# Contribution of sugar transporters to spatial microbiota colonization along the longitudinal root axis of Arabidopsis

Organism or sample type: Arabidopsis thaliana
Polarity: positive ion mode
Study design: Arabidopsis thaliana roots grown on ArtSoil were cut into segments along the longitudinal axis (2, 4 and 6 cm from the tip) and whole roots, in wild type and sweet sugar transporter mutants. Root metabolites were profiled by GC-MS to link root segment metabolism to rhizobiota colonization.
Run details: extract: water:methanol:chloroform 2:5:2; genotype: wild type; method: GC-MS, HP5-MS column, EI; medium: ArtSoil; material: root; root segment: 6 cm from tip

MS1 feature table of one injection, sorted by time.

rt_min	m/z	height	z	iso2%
23.16	160.118	7.8e3	-	-
23.16	261.248	7.4e3	1	-
23.16	67.052	7.4e3	-	-
23.16	457.369	7.3e3	1	12
23.16	213.156	6.7e3	-	-
23.16	120.088	6.3e3	-	-
23.16	117.065	6.2e3	-	-
23.16	173.126	5.9e3	-	-
23.16	71.083	5.6e3	-	-
23.16	203.172	4.8e3	-	-
23.16	146.101	4.8e3	-	-
23.16	155.081	4.7e3	-	-
23.16	123.112	4.6e3	1	-
23.16	215.170	3.7e3	-	-
23.16	259.233	3.2e3	-	-
23.16	132.086	3.0e3	-	-
23.16	134.102	3.0e3	-	-
23.16	185.125	3.0e3	-	-
23.17	105.066	1.4e4	-	-
23.17	159.110	1.0e4	-	-
23.17	131.078	9.2e3	-	-
23.17	163.142	7.7e3	1	-
23.17	149.126	7.3e3	1	-
23.17	97.097	5.2e3	-	-
23.17	248.980	4.9e3	-	-
23.17	83.082	4.6e3	1	-
23.17	175.141	4.1e3	1	-
23.17	189.157	3.9e3	1	-
23.17	341.305	3.4e3	-	-
23.17	201.156	3.4e3	-	-
23.17	106.072	3.4e3	-	-
23.18	327.015	9.8e3	-	-
23.18	131.032	4.5e3	-	-
23.19	133.010	7.7e3	-	-
23.19	257.100	1.2e4	-	-
23.19	361.155	8.2e3	-	-
23.19	243.095	6.8e3	1	22
23.19	362.153	3.3e3	-	-
23.19	197.070	2.9e3	-	-
23.19	258.108	2.1e4	1	7
23.19	217.089	1.7e4	-	-
23.19	159.063	8.7e3	-	-
23.19	243.093	6.4e3	1	-
23.19	218.096	5.0e3	-	-
23.20	232.105	8.9e3	1	10
23.20	192.988	4.6e3	-	-
23.20	191.084	4.5e3	-	-
23.20	169.063	3.8e3	-	-
23.20	156.002	3.3e3	-	-
23.20	118.995	3.2e3	-	-
23.20	207.152	3.1e3	-	-
23.22	403.028	3.1e3	-	-
23.23	328.017	3.4e3	-	-
23.25	197.069	2.9e3	-	-
23.25	192.989	4.5e3	-	-
23.27	266.998	6.1e3	-	-
23.29	207.150	3.0e3	-	-
23.32	218.100	4.1e3	-	-
23.32	343.019	3.8e3	-	-
23.32	176.980	3.5e3	-	-
23.34	207.150	3.0e3	-	-
23.34	101.038	3.0e3	-	-
23.35	85.097	3.6e3	-	-
23.35	258.219	3.4e3	-	-
23.35	156.001	3.2e3	-	-
23.35	351.292	2.8e4	-	-
23.35	131.080	2.7e4	-	-
23.35	143.081	2.5e4	-	-
23.35	121.097	2.3e4	-	-
23.35	173.126	2.2e4	1	-
23.35	354.315	2.0e4	-	-
23.35	117.065	1.8e4	-	-
23.35	135.111	1.7e4	1	-
23.35	469.369	1.6e4	1	12
23.35	372.271	1.6e4	1	9
23.35	254.192	1.4e4	-	-
23.35	185.126	1.4e4	-	-
23.35	171.110	1.4e4	-	-
23.35	257.216	1.4e4	1	-
23.35	160.117	1.2e4	-	-
23.35	155.082	1.2e4	-	-
23.35	158.103	1.2e4	-	-
23.35	227.171	1.2e4	-	-
23.35	187.141	1.0e4	-	-
23.35	71.083	1.0e4	1	-
23.35	201.157	1.0e4	1	-
23.35	239.171	1.0e4	-	-
23.35	283.230	1.0e4	1	-
23.35	344.237	1.0e4	-	-
23.35	267.201	1.0e4	1	-
23.35	169.096	9.2e3	-	-
23.35	189.156	8.6e3	1	-
23.35	295.231	7.9e3	-	-
23.35	132.087	7.8e3	-	-
23.35	229.186	7.8e3	1	-
23.35	243.202	7.8e3	1	-
23.35	94.073	7.3e3	-	-
23.35	353.306	7.2e3	-	-
23.35	212.147	7.1e3	-	-
23.35	163.142	6.7e3	1	-
23.35	217.184	6.4e3	1	-
23.35	108.087	6.4e3	-	-
23.35	345.244	6.3e3	1	10
23.35	96.088	6.3e3	-	-
23.35	172.117	6.2e3	-	-
23.35	115.051	6.0e3	-	-
23.35	200.146	4.9e3	-	-
23.35	273.247	4.8e3	1	-
23.35	186.132	4.7e3	-	-
23.35	226.163	4.7e3	-	-
23.35	192.990	4.4e3	-	-
23.35	330.223	4.4e3	-	-
23.35	371.263	4.4e3	-	-
23.35	366.314	4.2e3	1	-
23.35	156.085	4.1e3	-	-
23.35	110.103	4.0e3	-	-
23.35	128.058	4.0e3	-	-
23.35	142.072	3.8e3	-	-
23.35	203.171	3.7e3	-	-
23.35	188.149	3.2e3	-	-
23.35	181.095	3.0e3	-	-
23.36	213.156	3.0e4	-	-
23.36	67.052	2.6e4	1	-
23.36	109.097	2.4e4	-	-
23.36	97.098	2.2e4	1	-
23.36	161.126	2.2e4	1	-
23.36	282.223	2.0e4	-	-
23.36	215.172	2.0e4	1	-
23.36	157.095	2.0e4	-	-
23.36	199.141	1.7e4	-	-
23.36	77.034	1.7e4	-	-
23.36	343.232	1.6e4	-	-
23.36	120.088	1.4e4	-	-
23.36	271.232	1.3e4	1	-
23.36	211.140	1.3e4	-	-
23.36	123.112	1.3e4	1	-
23.36	352.297	1.3e4	-	-
23.36	281.214	1.2e4	-	-
23.36	146.102	1.1e4	-	-
23.36	149.126	1.1e4	1	-
23.36	241.186	9.8e3	-	-
23.36	228.178	9.7e3	-	-
23.36	197.124	8.6e3	-	-
23.36	214.161	8.6e3	-	-
23.36	175.141	8.3e3	-	-
23.36	356.324	8.1e3	-	-
23.36	225.155	7.3e3	-	-
23.36	240.177	7.3e3	-	-
23.36	137.127	6.6e3	-	-
23.36	144.087	6.6e3	-	-
23.36	139.143	6.1e3	-	-
23.36	342.225	6.0e3	-	-
23.36	309.247	5.9e3	-	-
23.36	183.110	5.5e3	-	-
23.36	61.009	4.8e3	-	-
23.36	386.285	4.5e3	1	-
23.36	80.055	4.5e3	-	-
23.36	122.102	4.3e3	-	-
23.36	118.072	4.0e3	-	-
23.36	103.052	4.0e3	-	-
23.36	196.119	3.9e3	-	-
23.36	365.308	3.9e3	-	-
23.36	331.230	3.8e3	1	-
23.36	329.021	3.4e3	-	-
23.36	111.113	3.3e3	-	-
23.36	242.191	3.3e3	-	-
23.36	177.157	3.2e3	-	-
23.36	65.037	3.2e3	-	-
23.36	181.097	3.1e3	-	-
23.36	188.146	3.0e3	-	-
23.36	327.292	2.9e3	1	-
23.36	296.237	5.8e3	-	-
23.36	198.130	3.4e3	-	-
23.36	141.066	3.2e3	-	-
23.36	207.153	2.9e3	-	-
23.37	331.052	6.0e3	-	-
23.38	343.023	3.8e3	-	-
23.46	192.988	4.5e3	-	-
23.46	343.021	4.1e3	-	-
23.46	207.150	2.9e3	-	-
23.47	192.991	3.8e3	-	-
23.50	156.002	3.2e3	-	-
23.52	394.151	3.2e3	-	-
23.52	321.111	3.2e3	1	-
23.52	217.081	1.1e4	-	-
23.52	450.195	5.7e3	1	28
23.52	328.018	3.3e3	-	-
23.53	393.148	7.0e3	-	-
23.53	361.156	3.7e3	-	-
23.53	218.093	3.0e3	-	-
23.54	266.998	6.4e3	-	-
23.55	355.058	1.8e4	1	27
23.55	343.019	4.7e3	-	-
23.55	221.077	1.2e4	1	16
23.55	503.090	6.1e3	1	41
23.55	295.092	3.7e3	1	-
23.55	403.027	3.0e3	-	-
23.55	431.073	5.0e3	1	-
23.56	225.035	3.4e3	-	-
23.56	207.154	3.0e3	-	-
